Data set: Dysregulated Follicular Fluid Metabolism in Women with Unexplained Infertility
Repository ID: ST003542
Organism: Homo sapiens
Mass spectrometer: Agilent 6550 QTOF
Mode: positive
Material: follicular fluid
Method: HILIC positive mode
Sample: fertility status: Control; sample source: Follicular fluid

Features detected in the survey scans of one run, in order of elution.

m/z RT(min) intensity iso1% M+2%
266.1214 13.37 4.5e5 10 2
176.0893 13.37 1.2e4 - -
366.1656 13.56 1.3e4 - -
248.1101 13.65 1.2e4 - -
219.0953 13.70 5.7e4 10 -
337.1576 13.70 4.2e4 - -
184.0588 13.70 2.7e4 15 -
450.1610 13.83 1.3e4 19 -
204.0953 13.97 3.4e4 10 5
221.0564 13.97 3.1e4 11 -
233.1104 14.18 4.9e4 10 -
174.0738 14.18 2.3e4 - -
154.0480 14.31 9.4e3 13 -
292.0996 14.37 1.8e4 - -
310.1104 14.37 1.4e4 16 -
249.0742 14.51 1.4e5 12 -
262.0691 14.51 3.5e4 13 -
322.1756 14.51 1.1e4 - -
276.1162 14.59 8.4e4 14 3
147.0746 14.59 2.4e4 - -
298.0981 14.59 1.2e4 - -
423.2228 14.64 2.3e4 23 -
308.1604 14.64 1.5e4 - -
380.1820 14.64 1.2e4 27 -
405.2123 14.64 1.1e4 - -
212.0926 14.70 1.6e5 10 4
148.0587 14.70 1.1e5 6 1
130.0485 14.70 9.4e4 5 -
352.1861 14.70 2.9e4 19 -
455.1142 14.70 2.7e4 26 11
326.1710 14.70 2.6e4 22 6
255.1348 14.70 1.6e4 - -
102.0534 14.70 1.5e4 - -
176.0722 14.70 1.4e4 - -
452.2489 14.70 1.3e4 26 -
409.2073 14.70 1.3e4 25 -
425.2037 14.70 1.2e4 - -
511.2858 14.70 1.1e4 29 -
251.0319 14.70 1.1e4 - -
338.1693 14.70 1.0e4 - -
468.2447 14.70 1.0e4 27 16
412.2543 14.70 1.0e4 32 -
454.2640 14.70 9.6e3 30 -
379.1971 14.70 9.2e3 - -
266.1034 14.70 9.1e3 - -
466.2645 14.70 9.1e3 29 -
283.1291 14.79 7.8e4 - -
333.1054 14.79 3.6e4 16 6
354.1659 14.79 3.5e4 20 7
369.2124 14.79 3.1e4 22 7
298.1764 14.79 2.5e4 17 -
440.2487 14.79 2.1e4 24 8
397.2104 14.79 1.9e4 23 11
324.1911 14.79 1.6e4 - -
281.1494 14.79 1.3e4 - -
395.2281 14.79 1.3e4 27 -
309.1448 14.79 1.1e4 - -
156.0746 14.79 1.0e4 - -
483.2901 14.79 9.0e3 31 -
235.0591 14.84 1.1e6 9 3
368.1809 14.84 1.8e4 - -
305.1106 14.84 1.5e4 18 -
383.2281 14.84 1.0e4 30 -
494.2596 14.84 9.6e3 - -
276.0902 14.98 1.6e4 - -
266.1212 15.29 3.1e6 10 2
162.0739 15.29 9.5e4 6 -
206.0998 15.29 7.0e4 9 -
174.0737 15.29 2.5e4 - -
248.1098 15.29 1.1e4 - -
300.1047 15.56 9.8e3 - -
297.1448 15.78 5.5e4 - -
171.1473 16.24 2.0e4 - -
298.1467 16.24 9.4e3 - -
118.0853 16.31 8.2e4 - -
275.0942 16.31 6.1e4 - -
217.0477 16.31 1.2e4 - -
158.0614 16.45 3.9e4 - -
175.0879 16.45 2.6e4 - -
274.2710 16.50 2.0e4 20 -
579.4205 16.58 1.7e4 - -
832.6272 16.58 1.5e4 - -
788.6011 16.58 1.5e4 - -
645.4619 16.58 1.5e4 - -
535.3950 16.58 1.4e4 - -
744.5757 16.58 1.4e4 - -
623.4464 16.58 1.4e4 75 -
876.6533 16.58 1.3e4 - -
667.4720 16.58 1.2e4 - -
304.2963 16.58 1.2e4 23 -
920.6794 16.58 1.1e4 - -
700.5498 16.58 1.1e4 - -
656.5233 16.58 1.1e4 - -
601.9353 16.58 1.0e4 - -
436.1867 16.58 1.0e4 - -
491.3690 16.58 9.8e3 - -
557.9098 16.58 9.3e3 - -
179.0829 16.58 9.0e3 - -
609.2757 16.63 1.9e5 33 6
413.2622 16.63 1.2e5 23 -
391.2802 16.63 7.4e4 24 -
772.6073 16.63 5.0e4 38 -
816.6333 16.63 4.9e4 42 -
728.5816 16.63 4.7e4 40 -
860.6595 16.63 4.4e4 44 -
684.5556 16.63 4.3e4 - -
640.5293 16.63 3.9e4 - -
904.6852 16.63 3.6e4 - -
596.5037 16.63 3.3e4 - -
549.4103 16.63 2.8e4 24 -
948.7107 16.63 2.7e4 - -
615.4496 16.63 2.6e4 - -
552.4781 16.63 2.6e4 - -
527.3976 16.63 2.4e4 - -
369.3800 16.63 2.3e4 25 -
637.4623 16.63 2.0e4 - -
508.4520 16.63 1.8e4 - -
441.2937 16.69 2.4e5 25 -
419.3119 16.69 2.0e5 23 -
116.1055 16.69 4.7e4 - -
338.3381 16.69 3.8e4 22 -
149.0228 16.69 1.7e4 12 -
275.1614 16.69 1.4e4 - -
460.3285 16.69 1.1e4 - -
488.3898 16.76 3.9e4 - -
493.3475 16.76 3.7e4 - -
323.1723 16.76 2.8e4 - -
327.2496 16.76 2.8e4 - -
469.3239 16.76 2.6e4 - -
447.3427 16.76 2.0e4 - -
164.9277 16.76 1.0e4 - -
516.4200 16.82 1.8e4 - -
521.3759 16.82 1.5e4 - -
531.4021 16.82 1.0e4 - -
372.2393 16.90 9.7e3 - -
537.5308 16.96 1.6e5 33 5
559.5119 16.96 5.2e4 35 7
663.4478 16.96 4.6e4 42 10
652.6290 16.96 2.5e4 41 11
778.5465 16.96 1.4e4 53 -
587.5430 17.04 4.7e4 41 8
680.6598 17.04 2.2e4 42 10
565.5617 17.09 1.4e5 36 7
593.5920 17.16 2.8e4 37 10
391.1965 17.16 1.0e4 - -
257.1984 17.30 2.9e4 17 -
250.9850 17.30 1.3e4 - -
217.1681 17.35 5.1e5 14 -
279.1342 17.35 4.6e4 18 -
350.1705 17.35 3.9e4 20 -
336.1554 17.35 2.6e4 - -
320.1602 17.35 2.2e4 23 -
240.1234 17.35 1.5e4 - -
265.1183 17.35 1.5e4 - -
271.2140 17.35 1.3e4 21 -
160.1100 17.35 1.2e4 - -
334.1760 17.35 1.2e4 - -
364.1864 17.35 1.2e4 26 -
421.2072 17.35 1.1e4 - -
252.1595 17.43 9.9e3 23 -
234.0745 17.48 9.3e3 - -
647.4528 17.56 5.0e4 41 10
896.7618 17.56 2.7e4 56 -
595.3645 17.61 9.4e4 41 8
898.7762 17.61 4.3e4 53 -
114.0897 17.61 3.3e4 6 -
872.7614 17.61 1.5e4 62 -
820.7305 17.61 1.4e4 52 -
796.7298 17.61 1.4e4 50 -
808.7304 17.61 1.4e4 55 -
794.7147 17.61 1.3e4 54 -
834.7460 17.61 1.0e4 51 -
876.7927 17.70 3.6e4 58 -
850.7770 17.70 3.2e4 57 25
900.7913 17.70 3.1e4 50 -
902.8074 17.70 3.0e4 54 29
874.7769 17.70 2.3e4 59 -
822.7458 17.70 2.2e4 51 -
848.7618 17.70 2.2e4 56 -
824.7606 17.70 1.7e4 48 12
338.3380 17.70 1.7e4 - -
836.7614 17.70 1.3e4 48 -
810.7453 17.70 1.3e4 51 -
611.3584 17.89 1.4e4 43 11
629.3247 17.89 1.1e4 42 43
200.0921 17.99 1.1e4 - -
250.9855 22.00 1.1e5 - -
294.9489 22.00 9.4e4 - -
272.9668 22.00 6.8e4 - -
310.9223 22.00 2.8e4 - -
241.1457 22.16 5.7e4 15 6
371.1592 22.44 3.5e4 20 6
387.1333 22.44 1.0e4 25 -
429.1172 22.44 9.0e3 18 32
357.1436 22.51 4.5e4 19 5
373.1175 22.51 1.1e4 22 12
343.1279 22.60 1.8e4 16 -
